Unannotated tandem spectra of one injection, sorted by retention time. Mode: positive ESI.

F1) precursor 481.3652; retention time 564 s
#质荷比	相对强度 [%]
127.0036	8
157.1211	9
178.0715	9
179.0446	8
194.1316	9
225.0538	8
234.1231	9
297.0797	9
299.0569	9
321.2396	10
437.7610	9
460.9230	9
479.3425	39
481.3621	100

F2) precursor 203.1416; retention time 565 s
#质荷比	相对强度 [%]
79.0523	12
137.0157	10
138.1088	6
147.0623	5
149.0090	9
164.9774	5
165.1232	14
171.1216	47
174.1259	35
180.1276	100
182.2217	6
186.0741	8
189.1320	35
198.1290	10

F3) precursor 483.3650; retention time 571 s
#质荷比	相对强度 [%]
115.0353	7
142.0298	6
145.1011	8
225.0424	5
235.1256	5
322.1881	5
331.2249	8
338.2698	5
378.2783	5
413.3130	5
480.3383	6
481.2541	6
481.3614	75
483.3667	100

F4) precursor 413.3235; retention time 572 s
#质荷比	相对强度 [%]
82.9480	9
86.0962	4
131.0040	4
133.1015	5
150.0535	6
151.1103	5
253.0999	4
307.2826	6
313.2072	6
331.2063	8
395.3141	4
411.2432	5
411.2994	7
413.3218	100

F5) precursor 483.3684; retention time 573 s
#质荷比	相对强度 [%]
154.0648	5
174.1424	5
185.0933	4
197.0818	18
291.2037	5
313.2712	6
331.2219	6
350.2593	10
385.1988	4
468.3702	5
480.2941	5
481.3093	9
481.3602	72
483.3691	100

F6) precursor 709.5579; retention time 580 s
#质荷比	相对强度 [%]
148.0034	3
184.0689	4
349.2600	3
353.2646	100
354.2702	14
355.2734	3
363.2584	3
379.2805	92
380.2829	25
381.2845	4
554.4255	3
554.9086	4
706.4592	4
707.4446	3

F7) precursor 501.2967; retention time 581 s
#质荷比	相对强度 [%]
93.0693	4
107.0849	4
187.1489	3
197.0843	6
362.0264	3
382.2289	3
395.8354	3
483.2964	3
498.3141	4
498.3822	4
498.4228	4
499.2938	9
499.3617	18
501.2959	100

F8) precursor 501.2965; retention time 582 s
#质荷比	相对强度 [%]
109.1013	3
136.0540	3
197.0805	5
208.0416	5
215.0952	3
227.1317	2
231.1497	3
248.0168	2
462.2626	3
464.2773	4
498.3626	3
499.2683	4
499.3405	22
501.2957	100

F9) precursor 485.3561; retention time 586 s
#质荷比	相对强度 [%]
106.8851	4
127.0180	3
197.0812	9
216.0716	3
313.2520	4
314.2047	4
321.2766	11
349.7696	3
445.4624	3
464.2533	4
469.3444	6
482.3743	12
483.3017	16
483.3809	100

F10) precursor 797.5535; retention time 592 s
#质荷比	相对强度 [%]
113.0953	42
173.1128	35
184.0697	30
205.1563	19
395.2399	22
407.3282	100
425.3418	57
538.5242	22
561.4306	24
607.4409	25
625.4504	26
779.5403	30
795.4772	19
797.5421	20

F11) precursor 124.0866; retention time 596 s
#质荷比	相对强度 [%]
123.0519	9
123.0912	13
124.0388	93
124.0858	100

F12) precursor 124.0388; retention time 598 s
#质荷比	相对强度 [%]
123.0390	5
123.0554	12
124.0388	100
124.0834	45

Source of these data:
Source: Mus musculus
MS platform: maXis
Study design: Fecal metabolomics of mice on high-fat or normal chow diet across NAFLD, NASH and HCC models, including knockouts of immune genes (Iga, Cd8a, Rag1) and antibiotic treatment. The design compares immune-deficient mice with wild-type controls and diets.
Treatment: high-fat diet
Antibiotics: none
Time: 5 months
Extract: ethanol-water (9:1)
Health: FVB, NASH driven HCC
Method: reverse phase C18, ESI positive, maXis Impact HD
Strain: C57Bl/6
Material: feces
Data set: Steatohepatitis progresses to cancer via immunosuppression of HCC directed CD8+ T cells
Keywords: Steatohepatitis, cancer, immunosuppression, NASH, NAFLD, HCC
